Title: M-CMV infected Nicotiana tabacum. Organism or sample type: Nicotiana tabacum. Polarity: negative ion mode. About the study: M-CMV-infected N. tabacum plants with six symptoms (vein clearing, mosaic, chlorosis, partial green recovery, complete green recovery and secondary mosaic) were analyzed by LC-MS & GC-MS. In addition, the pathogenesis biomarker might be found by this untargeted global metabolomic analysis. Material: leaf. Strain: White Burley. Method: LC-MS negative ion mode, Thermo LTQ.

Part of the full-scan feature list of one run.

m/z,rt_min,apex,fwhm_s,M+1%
499.5,4.86,1.0e3,3,-
389.0,4.86,7.7e2,21,-
384.4,4.86,7.0e2,6,-
386.6,4.86,6.3e2,7,-
300.6,4.86,6.2e2,5,-
410.1,4.86,5.8e2,3,-
683.3,4.86,5.7e2,14,-
643.5,4.86,5.4e2,14,-
264.6,4.86,1.9e3,4,-
282.6,4.86,9.7e2,5,-
288.3,4.86,8.1e2,1,-
500.4,4.86,6.3e2,7,-
751.1,4.86,6.0e2,4,-
811.2,4.86,5.4e2,3,-
498.6,4.86,5.3e2,3,-
352.5,4.86,5.0e2,6,-
619.6,4.87,2.8e3,2,38
287.1,4.87,2.1e3,6,-
362.3,4.87,8.3e2,2,-
462.4,4.87,6.7e2,12,-
465.0,4.87,6.0e2,5,-
461.5,4.87,5.4e2,7,-
774.6,4.87,5.2e2,4,-
505.4,4.88,5.1e3,2,29
440.4,4.88,4.6e3,3,23
425.1,4.88,2.3e3,2,-
413.3,4.88,9.1e2,3,-
618.9,4.88,7.9e2,7,-
792.7,4.88,7.5e2,7,-
96.1,4.88,7.4e2,8,-
545.5,4.88,6.2e2,6,-
653.3,4.88,5.4e2,10,-
314.2,4.88,5.1e2,4,-
484.1,4.89,4.5e3,2,-
197.1,4.89,4.3e3,2,-
380.1,4.89,2.9e3,1,-
588.9,4.89,2.2e3,3,35
325.3,4.89,2.2e3,3,36
382.2,4.89,1.7e3,3,-
376.3,4.89,1.4e3,2,-
